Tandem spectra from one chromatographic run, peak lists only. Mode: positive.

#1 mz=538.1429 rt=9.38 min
• (193.0045 | 104)
• (209.0114 | 129)
• (223.0629 | 243)
• (224.0641 | 161)
• (225.0444 | 729)
• (227.0301 | 162)
• (281.0476 | 320)
• (299.0621 | 999)
• (300.0593 | 201)
• (301.0553 | 222)
• (345.9899 | 120)
• (359.0262 | 118)
• (413.8619 | 127)
• (421.0067 | 104)

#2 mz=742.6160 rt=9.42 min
• (184.0732 | 199)
• (195.0035 | 184)
• (220.0487 | 206)
• (223.0593 | 188)
• (241.0686 | 818)
• (260.0685 | 215)
• (263.2488 | 260)
• (461.2086 | 179)
• (488.2480 | 231)
• (543.3214 | 240)
• (591.6011 | 190)
• (601.5340 | 222)
• (603.5316 | 999)
• (604.5343 | 262)

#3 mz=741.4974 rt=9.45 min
• (197.0784 | 301)
• (241.0722 | 454)
• (283.0543 | 173)
• (330.8820 | 148)
• (331.2930 | 153)
• (378.8972 | 253)
• (501.1375 | 139)
• (551.5105 | 143)
• (575.5054 | 129)
• (599.5012 | 233)
• (601.5093 | 229)
• (603.5416 | 156)
• (739.4615 | 129)
• (741.4907 | 999)

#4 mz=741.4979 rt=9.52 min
• (221.0475 | 102)
• (239.0639 | 111)
• (240.0607 | 131)
• (241.0751 | 93)
• (241.8869 | 111)
• (278.9327 | 83)
• (363.1568 | 92)
• (369.1963 | 87)
• (410.2142 | 84)
• (551.5109 | 104)
• (603.5323 | 97)
• (604.5935 | 113)
• (720.5084 | 86)
• (741.4944 | 999)

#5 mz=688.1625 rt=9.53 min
• (225.0413 | 476)
• (239.2252 | 218)
• (299.0580 | 541)
• (355.0685 | 500)
• (400.9806 | 999)
• (415.0355 | 261)
• (416.0331 | 390)
• (417.0316 | 240)
• (418.9971 | 523)
• (419.9964 | 456)
• (460.9600 | 260)
• (475.0010 | 355)
• (489.0518 | 220)
• (686.1718 | 297)

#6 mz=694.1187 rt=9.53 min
• (209.0294 | 486)
• (225.0430 | 441)
• (242.0151 | 507)
• (312.9085 | 482)
• (519.2764 | 528)
• (523.4625 | 589)
• (535.5646 | 522)
• (549.4794 | 794)
• (550.5048 | 548)
• (576.5064 | 999)
• (578.5206 | 451)
• (593.0261 | 492)
• (690.4837 | 507)
• (690.5716 | 528)

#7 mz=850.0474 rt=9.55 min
• (207.0309 | 106)
• (223.0661 | 71)
• (283.0359 | 49)
• (285.0155 | 52)
• (299.0642 | 113)
• (301.0617 | 49)
• (355.0712 | 332)
• (356.0771 | 137)
• (357.0764 | 67)
• (373.0848 | 85)
• (429.0850 | 106)
• (808.0020 | 999)
• (809.0009 | 154)
• (847.6401 | 46)

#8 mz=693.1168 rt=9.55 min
• (207.0409 | 138)
• (215.0506 | 175)
• (222.0850 | 151)
• (247.0920 | 150)
• (286.1348 | 126)
• (293.2161 | 192)
• (342.0146 | 129)
• (385.3101 | 131)
• (465.0212 | 126)
• (491.8813 | 144)
• (575.5071 | 387)
• (595.4685 | 124)
• (597.5123 | 127)
• (693.1176 | 999)

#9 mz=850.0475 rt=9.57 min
• (223.0619 | 243)
• (299.0650 | 364)
• (355.0708 | 887)
• (356.0657 | 247)
• (371.0983 | 219)
• (373.0729 | 128)
• (429.0826 | 140)
• (707.1694 | 462)
• (708.1733 | 355)
• (709.1720 | 291)
• (710.1580 | 156)
• (711.1580 | 125)
• (807.9978 | 999)
• (809.0010 | 247)

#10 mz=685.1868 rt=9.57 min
• (223.0630 | 305)
• (225.0428 | 234)
• (285.0089 | 310)
• (299.0619 | 246)
• (341.0176 | 383)
• (342.0179 | 117)
• (355.0695 | 790)
• (356.0701 | 278)
• (357.0669 | 193)
• (359.0280 | 999)
• (360.0289 | 272)
• (361.0270 | 156)
• (371.1000 | 137)
• (429.0869 | 181)

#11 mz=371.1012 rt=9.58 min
• (225.0407 | 162)
• (250.9665 | 118)
• (266.9984 | 337)
• (267.9995 | 182)
• (268.9794 | 359)
• (270.9795 | 89)
• (281.0523 | 109)
• (283.0280 | 73)
• (285.0110 | 999)
• (286.0095 | 254)
• (287.0053 | 122)
• (299.0627 | 443)
• (300.0636 | 87)
• (303.0208 | 227)

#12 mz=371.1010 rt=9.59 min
• (207.0379 | 115)
• (225.0414 | 152)
• (266.9991 | 372)
• (268.9782 | 638)
• (269.9771 | 157)
• (281.0476 | 342)
• (282.0539 | 109)
• (283.0324 | 276)
• (285.0097 | 999)
• (285.0724 | 120)
• (286.0077 | 246)
• (287.0153 | 269)
• (299.0632 | 509)
• (303.0188 | 235)

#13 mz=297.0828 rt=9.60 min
• (192.9995 | 51)
• (207.0338 | 55)
• (209.0131 | 50)
• (225.0425 | 121)
• (228.9991 | 71)
• (248.9881 | 115)
• (265.0198 | 194)
• (266.0190 | 107)
• (266.9980 | 440)
• (268.9964 | 112)
• (281.0490 | 322)
• (283.0304 | 999)
• (284.0313 | 275)
• (285.0307 | 169)

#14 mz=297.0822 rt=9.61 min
• (207.0326 | 94)
• (215.8911 | 84)
• (225.0459 | 245)
• (248.9888 | 403)
• (252.9542 | 106)
• (257.2647 | 105)
• (265.0180 | 365)
• (267.0038 | 350)
• (270.9781 | 99)
• (281.0574 | 188)
• (282.0465 | 133)
• (283.0294 | 999)
• (284.0259 | 294)
• (285.0052 | 106)

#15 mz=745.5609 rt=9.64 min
• (195.0029 | 80)
• (223.0591 | 73)
• (247.0419 | 81)
• (247.1538 | 81)
• (249.1020 | 77)
• (419.0005 | 120)
• (460.9417 | 83)
• (534.9701 | 80)
• (550.4920 | 80)
• (603.5323 | 241)
• (661.9532 | 75)
• (665.5865 | 79)
• (742.4985 | 169)
• (745.5594 | 999)

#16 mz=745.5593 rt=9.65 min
• (259.2452 | 60)
• (265.0578 | 79)
• (291.0934 | 61)
• (441.3069 | 81)
• (535.9602 | 119)
• (547.2856 | 64)
• (575.4668 | 59)
• (601.5323 | 68)
• (633.4478 | 146)
• (686.4387 | 60)
• (742.4977 | 208)
• (743.5184 | 193)
• (744.0529 | 80)
• (745.5599 | 999)

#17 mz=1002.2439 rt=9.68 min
• (297.0793 | 411)
• (299.0580 | 451)
• (355.0726 | 999)
• (356.0717 | 418)
• (359.0272 | 663)
• (371.1009 | 374)
• (415.0430 | 464)
• (429.0909 | 401)
• (430.0853 | 478)
• (475.0060 | 575)
• (489.0597 | 722)
• (490.0584 | 363)
• (563.0743 | 295)
• (564.0713 | 338)

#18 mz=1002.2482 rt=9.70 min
• (281.0470 | 306)
• (299.0587 | 249)
• (355.0700 | 999)
• (356.0724 | 252)
• (357.0735 | 465)
• (359.0284 | 490)
• (360.0344 | 228)
• (415.0410 | 665)
• (475.0102 | 377)
• (489.0595 | 667)
• (490.0547 | 239)
• (563.0748 | 777)
• (564.0723 | 306)
• (637.0830 | 247)

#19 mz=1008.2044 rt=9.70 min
• (221.0899 | 149)
• (223.0597 | 136)
• (251.0059 | 97)
• (299.0571 | 186)
• (355.0758 | 170)
• (356.0660 | 147)
• (357.0641 | 279)
• (359.0694 | 138)
• (371.0998 | 132)
• (417.0361 | 106)
• (421.9920 | 103)
• (491.0440 | 171)
• (640.1006 | 144)
• (1008.2045 | 999)

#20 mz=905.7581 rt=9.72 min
• (190.9019 | 54)
• (340.0721 | 51)
• (445.0286 | 51)
• (502.0500 | 54)
• (601.5192 | 86)
• (602.5311 | 188)
• (603.5184 | 267)
• (603.6133 | 62)
• (604.5439 | 83)
• (622.5067 | 60)
• (623.5137 | 134)
• (624.5012 | 81)
• (625.5126 | 125)
• (905.7573 | 999)

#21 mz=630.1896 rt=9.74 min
• (223.0595 | 180)
• (225.0420 | 160)
• (227.0383 | 179)
• (245.2309 | 159)
• (265.1916 | 167)
• (266.9993 | 150)
• (285.0081 | 454)
• (287.0089 | 219)
• (299.0628 | 515)
• (300.0610 | 274)
• (355.0690 | 999)
• (357.0668 | 387)
• (359.0358 | 247)
• (360.0285 | 156)

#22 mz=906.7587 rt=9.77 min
• (187.0873 | 80)
• (237.0702 | 84)
• (272.1733 | 74)
• (368.1266 | 94)
• (516.7202 | 85)
• (601.5207 | 86)
• (603.5391 | 161)
• (604.5400 | 116)
• (605.5483 | 92)
• (624.4919 | 182)
• (625.5179 | 136)
• (626.5930 | 98)
• (903.6230 | 104)
• (906.7650 | 999)

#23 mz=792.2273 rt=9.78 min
• (223.0625 | 161)
• (225.0469 | 142)
• (237.0728 | 125)
• (281.0505 | 122)
• (299.0645 | 372)
• (300.0711 | 200)
• (341.0320 | 157)
• (355.0695 | 999)
• (356.0734 | 477)
• (359.0273 | 292)
• (375.0844 | 145)
• (429.0875 | 241)
• (431.0773 | 116)
• (431.1019 | 125)

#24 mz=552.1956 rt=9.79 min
• (223.0661 | 481)
• (225.0437 | 378)
• (239.0948 | 246)
• (266.9998 | 132)
• (281.0501 | 252)
• (285.0115 | 402)
• (299.0608 | 999)
• (301.0643 | 189)
• (342.0106 | 123)
• (355.0700 | 553)
• (356.0704 | 207)
• (359.0256 | 277)
• (360.0308 | 130)
• (550.6241 | 238)

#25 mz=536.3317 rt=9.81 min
• (225.0410 | 86)
• (253.0436 | 750)
• (282.2796 | 264)
• (283.2775 | 82)
• (309.1046 | 999)
• (310.1101 | 87)
• (311.1104 | 100)
• (327.1165 | 155)
• (355.0717 | 116)
• (359.0385 | 126)
• (363.1730 | 113)
• (365.1680 | 604)
• (366.1685 | 256)
• (383.1917 | 92)

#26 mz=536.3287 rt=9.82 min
• (216.1300 | 78)
• (253.0435 | 824)
• (271.0505 | 130)
• (281.0533 | 79)
• (282.2864 | 343)
• (283.0296 | 112)
• (285.0033 | 72)
• (286.9059 | 84)
• (309.1064 | 999)
• (310.1021 | 108)
• (365.1664 | 981)
• (497.2838 | 120)
• (499.2736 | 113)
• (534.5035 | 98)

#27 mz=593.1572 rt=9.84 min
• (221.0832 | 196)
• (225.0444 | 140)
• (239.0943 | 285)
• (266.9972 | 208)
• (268.9814 | 310)
• (285.0082 | 999)
• (286.0121 | 213)
• (299.0587 | 711)
• (303.0225 | 184)
• (355.0695 | 635)
• (356.0726 | 319)
• (357.0713 | 155)
• (400.9878 | 168)
• (418.9984 | 180)

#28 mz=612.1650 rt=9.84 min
• (223.0642 | 413)
• (224.0643 | 111)
• (225.0438 | 479)
• (239.0948 | 266)
• (267.0002 | 163)
• (268.9796 | 122)
• (281.0516 | 186)
• (285.0107 | 486)
• (299.0632 | 673)
• (300.0633 | 171)
• (355.0714 | 999)
• (356.0717 | 274)
• (357.0677 | 207)
• (418.9984 | 120)

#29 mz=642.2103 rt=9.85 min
• (223.0637 | 192)
• (225.0439 | 177)
• (237.0792 | 641)
• (238.0798 | 153)
• (266.9991 | 112)
• (281.0503 | 135)
• (285.0103 | 386)
• (286.0112 | 91)
• (299.0616 | 494)
• (341.0173 | 109)
• (355.0703 | 999)
• (356.0707 | 323)
• (357.0665 | 205)
• (359.0284 | 270)

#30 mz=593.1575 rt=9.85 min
• (225.0436 | 183)
• (239.0983 | 336)
• (266.9980 | 313)
• (268.0006 | 176)
• (281.0505 | 258)
• (285.0093 | 999)
• (286.0092 | 195)
• (299.0623 | 587)
• (300.0653 | 220)
• (303.0231 | 165)
• (355.0685 | 551)
• (357.0704 | 183)
• (400.9838 | 153)
• (418.9930 | 275)

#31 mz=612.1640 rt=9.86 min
• (223.0638 | 394)
• (224.0621 | 134)
• (225.0435 | 511)
• (226.0446 | 126)
• (266.9988 | 165)
• (281.0516 | 296)
• (285.0097 | 403)
• (299.0612 | 999)
• (300.0617 | 272)
• (301.0650 | 154)
• (303.0167 | 167)
• (355.0707 | 948)
• (356.0710 | 341)
• (357.0704 | 195)

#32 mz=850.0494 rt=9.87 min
• (221.2036 | 49)
• (284.8193 | 35)
• (308.1805 | 37)
• (355.0684 | 44)
• (373.0748 | 32)
• (519.3110 | 42)
• (706.4941 | 34)
• (803.5696 | 34)
• (807.9216 | 65)
• (808.0015 | 999)
• (809.0050 | 148)
• (810.0176 | 36)
• (846.6001 | 36)
• (847.6517 | 120)

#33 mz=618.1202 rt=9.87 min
• (217.1958 | 145)
• (225.0391 | 172)
• (269.1351 | 126)
• (287.0108 | 238)
• (302.0547 | 147)
• (303.0594 | 140)
• (313.2820 | 124)
• (325.2002 | 128)
• (355.0767 | 305)
• (356.0726 | 143)
• (359.0499 | 145)
• (429.0492 | 137)
• (615.5676 | 173)
• (618.1166 | 999)

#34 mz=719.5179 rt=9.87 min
• (173.1065 | 199)
• (269.2402 | 173)
• (441.3057 | 171)
• (453.2139 | 258)
• (550.4735 | 193)
• (559.3846 | 169)
• (574.4852 | 177)
• (575.5045 | 243)
• (579.3659 | 184)
• (580.3698 | 202)
• (582.3669 | 202)
• (593.3702 | 362)
• (603.5375 | 175)
• (719.5230 | 999)

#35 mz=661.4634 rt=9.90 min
• (209.0256 | 39)
• (224.0193 | 46)
• (383.2483 | 41)
• (405.2210 | 159)
• (408.2416 | 61)
• (437.3247 | 43)
• (467.3753 | 128)
• (489.3553 | 193)
• (490.3489 | 83)
• (491.3598 | 71)
• (495.2714 | 60)
• (563.4920 | 43)
• (657.4494 | 55)
• (661.4635 | 999)

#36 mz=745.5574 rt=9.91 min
• (207.0342 | 26)
• (239.0566 | 60)
• (291.1007 | 25)
• (299.0567 | 36)
• (339.3763 | 25)
• (409.8452 | 25)
• (503.3066 | 25)
• (521.3121 | 45)
• (603.5311 | 26)
• (633.4337 | 270)
• (634.4525 | 89)
• (742.5027 | 112)
• (743.5325 | 78)
• (745.5580 | 999)

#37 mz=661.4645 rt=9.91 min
• (217.0456 | 118)
• (337.2913 | 116)
• (357.2265 | 205)
• (405.2226 | 121)
• (407.3413 | 126)
• (467.3728 | 139)
• (468.3778 | 272)
• (489.3535 | 209)
• (495.2566 | 260)
• (497.2612 | 142)
• (551.3315 | 132)
• (588.9053 | 116)
• (659.5170 | 130)
• (661.4604 | 999)

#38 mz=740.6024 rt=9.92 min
• (178.1693 | 90)
• (195.0653 | 193)
• (212.1429 | 98)
• (221.0506 | 170)
• (239.0548 | 999)
• (240.0595 | 155)
• (241.0716 | 376)
• (260.2503 | 94)
• (279.1884 | 85)
• (460.9490 | 108)
• (550.5267 | 88)
• (633.4288 | 97)
• (737.6299 | 92)
• (738.6810 | 103)

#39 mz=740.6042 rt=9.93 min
• (195.0664 | 317)
• (197.0854 | 124)
• (221.0415 | 137)
• (239.0549 | 999)
• (240.0682 | 165)
• (241.0779 | 188)
• (259.2487 | 144)
• (313.1199 | 122)
• (371.0956 | 114)
• (551.5090 | 110)
• (564.4923 | 115)
• (720.5168 | 280)
• (737.4577 | 110)
• (737.5252 | 122)

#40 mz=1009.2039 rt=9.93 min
• (281.0499 | 220)
• (285.0006 | 133)
• (308.2886 | 197)
• (344.9735 | 133)
• (417.0362 | 169)
• (418.9931 | 192)
• (433.2383 | 171)
• (434.0655 | 139)
• (478.9671 | 128)
• (537.9816 | 119)
• (554.1528 | 133)
• (603.5376 | 120)
• (1007.1970 | 999)
• (1009.2048 | 980)

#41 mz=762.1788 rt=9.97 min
• (299.0683 | 498)
• (301.0619 | 346)
• (355.0662 | 803)
• (359.0293 | 384)
• (400.9814 | 533)
• (401.9861 | 303)
• (415.0390 | 461)
• (418.9971 | 999)
• (419.9963 | 455)
• (475.0014 | 476)
• (476.0100 | 402)
• (489.0604 | 532)
• (490.0508 | 309)
• (534.9752 | 478)

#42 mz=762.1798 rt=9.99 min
• (223.0601 | 281)
• (225.0466 | 318)
• (281.0489 | 320)
• (285.0093 | 382)
• (299.0648 | 572)
• (301.0575 | 345)
• (345.9762 | 341)
• (355.0686 | 999)
• (400.9819 | 580)
• (415.0390 | 898)
• (418.9988 | 673)
• (474.9986 | 566)
• (489.0574 | 355)
• (534.9781 | 691)

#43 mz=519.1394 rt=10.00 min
• (225.0435 | 164)
• (239.0983 | 65)
• (267.0015 | 57)
• (281.0506 | 382)
• (282.0543 | 75)
• (283.0361 | 83)
• (299.0615 | 999)
• (300.0616 | 196)
• (301.0580 | 114)
• (326.9641 | 132)
• (344.9782 | 366)
• (345.9782 | 61)
• (346.9775 | 68)
• (359.0290 | 104)

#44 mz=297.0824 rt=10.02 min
• (225.0418 | 151)
• (226.0395 | 82)
• (227.0375 | 65)
• (248.9900 | 126)
• (249.9866 | 55)
• (265.0197 | 374)
• (266.0202 | 136)
• (267.0002 | 652)
• (268.9926 | 65)
• (281.0508 | 371)
• (282.0526 | 118)
• (283.0309 | 999)
• (284.0312 | 293)
• (285.0200 | 94)

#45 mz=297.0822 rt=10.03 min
• (209.0137 | 98)
• (225.0430 | 260)
• (226.0409 | 84)
• (248.9899 | 308)
• (265.0198 | 459)
• (266.0220 | 94)
• (267.0007 | 639)
• (267.9991 | 176)
• (268.9849 | 102)
• (281.0556 | 210)
• (282.0509 | 251)
• (283.0330 | 999)
• (284.0324 | 161)
• (285.0365 | 143)

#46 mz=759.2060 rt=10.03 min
• (223.0644 | 314)
• (225.0445 | 264)
• (281.0517 | 228)
• (285.0124 | 245)
• (299.0625 | 999)
• (300.0616 | 263)
• (341.0182 | 294)
• (342.0186 | 137)
• (355.0693 | 696)
• (356.0709 | 234)
• (357.0664 | 136)
• (359.0274 | 676)
• (415.0363 | 510)
• (429.0851 | 261)

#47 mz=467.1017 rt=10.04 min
• (224.0621 | 110)
• (229.0158 | 127)
• (300.0617 | 107)
• (301.0562 | 208)
• (325.0338 | 127)
• (328.9738 | 107)
• (342.2713 | 129)
• (343.0195 | 353)
• (344.0221 | 167)
• (357.0822 | 124)
• (361.0223 | 337)
• (363.0340 | 216)
• (431.0990 | 130)
• (467.1046 | 999)

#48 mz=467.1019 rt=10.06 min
• (225.0493 | 76)
• (227.0466 | 46)
• (228.0380 | 42)
• (229.0282 | 50)
• (326.9825 | 58)
• (342.0188 | 51)
• (343.0174 | 150)
• (359.0253 | 57)
• (360.0350 | 96)
• (361.0287 | 175)
• (362.0264 | 114)
• (363.0260 | 62)
• (389.9886 | 44)
• (467.1035 | 999)

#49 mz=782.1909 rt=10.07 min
• (223.0603 | 181)
• (285.0139 | 172)
• (299.0602 | 277)
• (301.0617 | 196)
• (343.0177 | 174)
• (355.0691 | 219)
• (356.0717 | 361)
• (357.0681 | 574)
• (358.0712 | 285)
• (359.0646 | 255)
• (360.0300 | 239)
• (361.0216 | 177)
• (431.0910 | 173)
• (782.1880 | 999)

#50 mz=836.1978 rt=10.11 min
• (225.0444 | 240)
• (299.0591 | 333)
• (344.9765 | 156)
• (355.0728 | 999)
• (356.0750 | 398)
• (359.0305 | 295)
• (361.0314 | 173)
• (371.1057 | 256)
• (401.9787 | 157)
• (415.0339 | 550)
• (417.0356 | 164)
• (419.0007 | 349)
• (475.0030 | 587)
• (489.0534 | 321)

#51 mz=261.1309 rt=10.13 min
• (184.0966 | 394)
• (191.8844 | 79)
• (192.8655 | 54)
• (215.1376 | 149)
• (217.1336 | 166)
• (218.1599 | 98)
• (261.1321 | 999)

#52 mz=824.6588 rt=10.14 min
• (239.0975 | 135)
• (322.2038 | 134)
• (350.1981 | 398)
• (351.2043 | 317)
• (355.0699 | 142)
• (362.3551 | 130)
• (368.2092 | 392)
• (406.8602 | 149)
• (480.3340 | 999)
• (481.3236 | 163)
• (482.3466 | 153)
• (498.3351 | 398)
• (582.4731 | 171)
• (610.4687 | 348)

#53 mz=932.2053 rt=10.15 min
• (223.0648 | 98)
• (299.0614 | 175)
• (300.0613 | 112)
• (301.0595 | 120)
• (355.0698 | 455)
• (356.0705 | 397)
• (357.0675 | 542)
• (358.0655 | 128)
• (359.0274 | 134)
• (360.0311 | 91)
• (429.0892 | 194)
• (430.0892 | 160)
• (431.0902 | 208)
• (932.2047 | 999)

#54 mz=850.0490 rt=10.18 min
• (212.1647 | 31)
• (233.1804 | 38)
• (275.0892 | 31)
• (477.3514 | 38)
• (635.4638 | 35)
• (732.9838 | 29)
• (807.9987 | 999)
• (808.3814 | 29)
• (808.9998 | 103)
• (809.9587 | 35)
• (810.0099 | 66)
• (846.6381 | 260)
• (847.1949 | 30)
• (847.6503 | 268)

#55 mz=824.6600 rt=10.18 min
• (219.1367 | 104)
• (322.1974 | 130)
• (340.2127 | 171)
• (350.1950 | 464)
• (368.2096 | 391)
• (452.3381 | 244)
• (480.3341 | 999)
• (481.3379 | 401)
• (498.3424 | 242)
• (499.3583 | 120)
• (582.4741 | 154)
• (610.4610 | 198)
• (611.4684 | 183)
• (822.0192 | 177)

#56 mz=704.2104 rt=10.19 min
• (223.0649 | 413)
• (225.0449 | 108)
• (239.2360 | 153)
• (281.0515 | 186)
• (285.0088 | 217)
• (297.0876 | 110)
• (299.0626 | 463)
• (341.0131 | 179)
• (355.0693 | 999)
• (356.0735 | 111)
• (357.0699 | 261)
• (358.0749 | 115)
• (359.0253 | 491)
• (430.0987 | 170)

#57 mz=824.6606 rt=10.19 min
• (192.0623 | 164)
• (210.0908 | 111)
• (350.1987 | 448)
• (368.2091 | 362)
• (386.2222 | 157)
• (452.3436 | 205)
• (480.3290 | 999)
• (481.3312 | 600)
• (498.3485 | 187)
• (516.3326 | 126)
• (551.1459 | 143)
• (582.4659 | 158)
• (610.4531 | 223)
• (820.7675 | 118)

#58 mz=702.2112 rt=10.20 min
• (223.0713 | 165)
• (299.0612 | 382)
• (300.0593 | 191)
• (303.0289 | 115)
• (355.0707 | 999)
• (356.0694 | 424)
• (357.0565 | 160)
• (359.0292 | 729)
• (360.0221 | 154)
• (371.0985 | 115)
• (371.2369 | 131)
• (429.0861 | 148)
• (431.0847 | 159)
• (652.9092 | 121)

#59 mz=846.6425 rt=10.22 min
• (243.0829 | 70)
• (281.1029 | 103)
• (355.0734 | 72)
• (375.2725 | 69)
• (381.1007 | 116)
• (390.1902 | 90)
• (490.3509 | 100)
• (492.8580 | 103)
• (808.0026 | 999)
• (809.0107 | 129)
• (815.0572 | 74)
• (843.6506 | 77)
• (844.5400 | 78)
• (846.6384 | 296)

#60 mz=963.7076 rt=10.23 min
• (280.2633 | 145)
• (402.2393 | 153)
• (484.2855 | 161)
• (490.1978 | 196)
• (537.4758 | 186)
• (585.1333 | 145)
• (621.4969 | 161)
• (779.4559 | 157)
• (849.0344 | 157)
• (852.3617 | 183)
• (905.7601 | 999)
• (906.5214 | 179)
• (906.7698 | 610)
• (907.7755 | 330)

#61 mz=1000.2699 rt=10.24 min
• (223.0624 | 440)
• (224.0695 | 143)
• (299.0681 | 294)
• (300.0656 | 233)
• (355.0689 | 999)
• (356.0676 | 450)
• (357.0959 | 173)
• (359.0267 | 195)
• (361.0232 | 165)
• (371.0989 | 308)
• (373.0826 | 225)
• (429.0841 | 355)
• (430.0854 | 188)
• (431.0989 | 174)

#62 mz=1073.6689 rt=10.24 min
• (299.0579 | 130)
• (355.0707 | 199)
• (356.0671 | 262)
• (357.0675 | 89)
• (359.0289 | 199)
• (415.0390 | 98)
• (429.0888 | 229)
• (431.0874 | 95)
• (445.1152 | 135)
• (446.1186 | 87)
• (729.9313 | 84)
• (905.7617 | 999)
• (906.7595 | 554)
• (907.7742 | 291)

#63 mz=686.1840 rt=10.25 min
• (223.0628 | 719)
• (225.0437 | 458)
• (281.0500 | 275)
• (285.0104 | 257)
• (299.0622 | 757)
• (300.0625 | 190)
• (301.0614 | 164)
• (355.0693 | 999)
• (356.0675 | 355)
• (357.0739 | 207)
• (359.0305 | 159)
• (373.0792 | 130)
• (429.0823 | 133)
• (430.0930 | 122)

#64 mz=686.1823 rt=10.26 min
• (207.0329 | 99)
• (223.0634 | 465)
• (225.0428 | 418)
• (266.9966 | 116)
• (281.0500 | 211)
• (285.0105 | 175)
• (299.0623 | 906)
• (300.0633 | 159)
• (341.0209 | 118)
• (355.0704 | 999)
• (356.0686 | 331)
• (357.0681 | 117)
• (359.0260 | 231)
• (429.0902 | 260)

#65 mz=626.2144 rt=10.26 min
• (223.0635 | 343)
• (224.0668 | 113)
• (225.0417 | 199)
• (281.0516 | 220)
• (285.0080 | 490)
• (286.0132 | 152)
• (299.0615 | 780)
• (300.0630 | 148)
• (341.0201 | 170)
• (355.0692 | 999)
• (356.0710 | 339)
• (357.0689 | 145)
• (359.0280 | 307)
• (360.0244 | 196)

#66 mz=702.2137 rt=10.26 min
• (223.0657 | 442)
• (239.0918 | 493)
• (285.0111 | 378)
• (299.0573 | 781)
• (341.0204 | 301)
• (342.0167 | 324)
• (355.0683 | 999)
• (356.0754 | 227)
• (359.0358 | 355)
• (400.9819 | 284)
• (401.9837 | 310)
• (418.9876 | 428)
• (475.0020 | 572)
• (476.9873 | 237)

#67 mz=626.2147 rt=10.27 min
• (223.0656 | 370)
• (225.0435 | 347)
• (266.9990 | 133)
• (281.0500 | 238)
• (285.0086 | 545)
• (286.0127 | 158)
• (299.0618 | 748)
• (300.0628 | 170)
• (341.0176 | 193)
• (355.0700 | 999)
• (356.0705 | 380)
• (357.0678 | 211)
• (359.0280 | 448)
• (360.0280 | 140)

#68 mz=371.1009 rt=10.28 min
• (248.9834 | 62)
• (266.9991 | 153)
• (267.9992 | 125)
• (268.9786 | 217)
• (271.9917 | 74)
• (282.0623 | 75)
• (285.0079 | 999)
• (286.0183 | 106)
• (287.0088 | 96)
• (299.0607 | 241)
• (300.0609 | 64)
• (301.0604 | 90)
• (303.0115 | 116)
• (368.4319 | 61)

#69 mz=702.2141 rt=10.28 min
• (221.0808 | 202)
• (225.0443 | 185)
• (239.0932 | 370)
• (299.0723 | 186)
• (301.0480 | 223)
• (341.0207 | 344)
• (355.0715 | 999)
• (356.0680 | 491)
• (359.0296 | 600)
• (418.9872 | 281)
• (419.9963 | 227)
• (475.0110 | 173)
• (493.0263 | 180)
• (563.5029 | 178)

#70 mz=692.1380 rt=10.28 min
• (226.0526 | 74)
• (268.0024 | 89)
• (283.0540 | 113)
• (285.0146 | 71)
• (299.0650 | 108)
• (300.0651 | 122)
• (301.0588 | 174)
• (356.0712 | 112)
• (357.0678 | 199)
• (431.0870 | 77)
• (517.3861 | 84)
• (518.3876 | 87)
• (690.4960 | 149)
• (692.1377 | 999)

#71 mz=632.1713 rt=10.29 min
• (225.0511 | 710)
• (227.0435 | 309)
• (287.0133 | 442)
• (299.0645 | 552)
• (301.0588 | 387)
• (343.0100 | 394)
• (355.0719 | 392)
• (356.0663 | 680)
• (357.0733 | 881)
• (358.0695 | 613)
• (359.0624 | 439)
• (360.0270 | 414)
• (361.0273 | 540)
• (632.1708 | 999)

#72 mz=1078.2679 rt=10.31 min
• (223.0649 | 297)
• (299.0602 | 352)
• (355.0723 | 999)
• (356.0735 | 289)
• (359.0238 | 370)
• (371.0953 | 523)
• (415.0351 | 563)
• (419.9958 | 387)
• (429.0894 | 571)
• (431.0665 | 317)
• (475.0066 | 545)
• (489.0586 | 657)
• (491.0518 | 314)
• (905.7659 | 316)

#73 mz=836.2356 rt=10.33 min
• (239.0977 | 213)
• (281.0497 | 301)
• (285.0081 | 306)
• (299.0597 | 547)
• (355.0735 | 999)
• (356.0732 | 461)
• (357.0716 | 437)
• (359.0311 | 500)
• (360.0224 | 349)
• (361.0299 | 269)
• (371.0997 | 249)
• (415.0388 | 256)
• (429.0908 | 327)
• (807.9980 | 229)

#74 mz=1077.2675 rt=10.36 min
• (223.0646 | 282)
• (299.0645 | 529)
• (355.0690 | 786)
• (356.0707 | 307)
• (357.0525 | 472)
• (359.0315 | 508)
• (371.1023 | 474)
• (372.1006 | 259)
• (415.0365 | 999)
• (416.0378 | 459)
• (417.0358 | 277)
• (489.0517 | 511)
• (490.0572 | 322)
• (563.0750 | 366)

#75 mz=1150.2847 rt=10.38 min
• (223.0645 | 258)
• (299.0623 | 331)
• (355.0701 | 999)
• (356.0702 | 278)
• (357.0715 | 178)
• (359.0350 | 153)
• (371.1023 | 287)
• (415.0323 | 311)
• (429.0890 | 349)
• (445.1166 | 259)
• (489.0508 | 242)
• (549.0249 | 168)
• (563.0734 | 346)
• (637.0942 | 240)

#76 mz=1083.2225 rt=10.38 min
• (355.0690 | 113)
• (356.0680 | 117)
• (357.0620 | 231)
• (360.0313 | 139)
• (361.0230 | 125)
• (415.0365 | 112)
• (416.0354 | 107)
• (417.0369 | 104)
• (489.0600 | 138)
• (490.0472 | 89)
• (491.0501 | 150)
• (565.0853 | 167)
• (1081.2247 | 836)
• (1083.2247 | 999)

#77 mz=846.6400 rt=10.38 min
• (242.0703 | 77)
• (243.0772 | 100)
• (355.0652 | 53)
• (451.9716 | 69)
• (488.0250 | 63)
• (619.8462 | 58)
• (793.6917 | 80)
• (808.0035 | 580)
• (808.9970 | 93)
• (831.6395 | 70)
• (843.1464 | 87)
• (843.5689 | 67)
• (844.7937 | 67)
• (846.6445 | 999)

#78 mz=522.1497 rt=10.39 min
• (173.0772 | 124)
• (221.0921 | 115)
• (229.0144 | 121)
• (239.1007 | 170)
• (281.0504 | 389)
• (299.0641 | 999)
• (300.0648 | 361)
• (301.0585 | 203)
• (326.9705 | 208)
• (344.9824 | 246)
• (360.0282 | 154)
• (415.0351 | 127)
• (417.0215 | 122)
• (519.3529 | 120)

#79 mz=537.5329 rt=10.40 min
• (223.1264 | 109)
• (239.0972 | 76)
• (241.2105 | 112)
• (281.2925 | 251)
• (282.2804 | 999)
• (283.2804 | 276)
• (284.2784 | 101)
• (295.2129 | 86)
• (299.0613 | 123)
• (310.3165 | 88)
• (341.0180 | 80)
• (365.1707 | 247)
• (366.1787 | 174)
• (534.4776 | 88)

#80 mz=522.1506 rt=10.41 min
• (223.0735 | 100)
• (228.0370 | 125)
• (248.9878 | 117)
• (284.0518 | 122)
• (299.0611 | 999)
• (341.0129 | 100)
• (342.0242 | 150)
• (344.9737 | 131)
• (359.0465 | 128)
• (416.0334 | 106)
• (438.4768 | 120)
• (442.1965 | 102)
• (457.3198 | 124)
• (520.4683 | 105)

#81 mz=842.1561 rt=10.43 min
• (227.0272 | 154)
• (239.0920 | 163)
• (280.2567 | 165)
• (299.0616 | 174)
• (351.1460 | 185)
• (371.1027 | 208)
• (475.0078 | 161)
• (476.0042 | 192)
• (490.0532 | 194)
• (491.0416 | 161)
• (534.9761 | 233)
• (566.0789 | 215)
• (839.2128 | 165)
• (842.1514 | 999)

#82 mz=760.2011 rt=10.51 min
• (223.0650 | 208)
• (226.0423 | 157)
• (281.0470 | 167)
• (285.0130 | 300)
• (299.0632 | 757)
• (303.0124 | 122)
• (341.0140 | 123)
• (355.0738 | 999)
• (356.0713 | 262)
• (357.0760 | 130)
• (359.0281 | 555)
• (374.1136 | 113)
• (429.0900 | 349)
• (504.5201 | 114)

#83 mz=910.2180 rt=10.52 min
• (299.0652 | 266)
• (355.0677 | 999)
• (356.0717 | 309)
• (359.0291 | 306)
• (371.1005 | 264)
• (415.0378 | 663)
• (416.0316 | 344)
• (418.9925 | 418)
• (429.0910 | 490)
• (475.0063 | 385)
• (476.9965 | 346)
• (489.0579 | 293)
• (905.7453 | 272)
• (906.7610 | 492)

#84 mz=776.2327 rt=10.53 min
• (225.0458 | 226)
• (239.1215 | 190)
• (266.9953 | 177)
• (285.0090 | 395)
• (299.0630 | 276)
• (300.0618 | 285)
• (341.0227 | 178)
• (355.0693 | 999)
• (356.0676 | 502)
• (357.0699 | 209)
• (359.0275 | 656)
• (371.0974 | 360)
• (375.0836 | 195)
• (430.0815 | 250)

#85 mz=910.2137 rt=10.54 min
• (299.0672 | 467)
• (355.0694 | 840)
• (359.0218 | 341)
• (360.0314 | 271)
• (400.9842 | 365)
• (415.0327 | 644)
• (416.0362 | 313)
• (418.9915 | 344)
• (419.9984 | 299)
• (475.0006 | 392)
• (489.0621 | 403)
• (905.7507 | 635)
• (906.7593 | 999)
• (907.7603 | 560)

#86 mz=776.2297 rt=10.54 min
• (223.0637 | 689)
• (281.0480 | 220)
• (285.0034 | 378)
• (299.0694 | 181)
• (300.0629 | 238)
• (341.0114 | 286)
• (355.0685 | 999)
• (356.0688 | 538)
• (359.0319 | 794)
• (360.0278 | 253)
• (361.0277 | 180)
• (372.1014 | 256)
• (416.0366 | 255)
• (693.9966 | 227)

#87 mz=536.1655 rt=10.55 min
• (223.0637 | 89)
• (225.0428 | 88)
• (239.0958 | 123)
• (281.0509 | 403)
• (282.2791 | 96)
• (283.0401 | 98)
• (299.0625 | 999)
• (300.0605 | 229)
• (301.0586 | 140)
• (326.9637 | 127)
• (344.9754 | 257)
• (345.9746 | 107)
• (359.0284 | 168)
• (415.0374 | 218)

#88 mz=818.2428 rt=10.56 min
• (225.0435 | 263)
• (255.0375 | 189)
• (265.0224 | 151)
• (299.0593 | 191)
• (299.0828 | 255)
• (345.0298 | 158)
• (355.0706 | 290)
• (357.0696 | 163)
• (383.2990 | 167)
• (418.9987 | 151)
• (479.9637 | 178)
• (534.9719 | 999)
• (535.9719 | 277)
• (536.9651 | 437)

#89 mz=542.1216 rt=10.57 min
• (241.0945 | 34)
• (282.0516 | 36)
• (283.0497 | 49)
• (284.0498 | 41)
• (285.0410 | 43)
• (299.0641 | 74)
• (300.0606 | 108)
• (301.0587 | 163)
• (302.0604 | 92)
• (303.0581 | 55)
• (346.9771 | 46)
• (347.9754 | 37)
• (419.0316 | 34)
• (542.1219 | 999)

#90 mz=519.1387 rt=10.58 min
• (225.0429 | 148)
• (239.0965 | 86)
• (281.0511 | 337)
• (282.0497 | 119)
• (283.0335 | 157)
• (284.0316 | 62)
• (299.0623 | 999)
• (300.0614 | 306)
• (301.0602 | 109)
• (326.9638 | 151)
• (344.9785 | 349)
• (345.9773 | 73)
• (346.9736 | 65)
• (359.0280 | 66)

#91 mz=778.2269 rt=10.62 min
• (223.0663 | 239)
• (281.0511 | 268)
• (285.0079 | 364)
• (299.0622 | 462)
• (300.0721 | 155)
• (341.0200 | 219)
• (342.0176 | 188)
• (355.0695 | 999)
• (356.0695 | 608)
• (357.0678 | 192)
• (359.0298 | 417)
• (360.0309 | 133)
• (371.1053 | 133)
• (693.9863 | 132)

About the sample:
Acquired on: maXis
Run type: blank
Method: C18 reversed phase, ESI, maXis Q-TOF
Project: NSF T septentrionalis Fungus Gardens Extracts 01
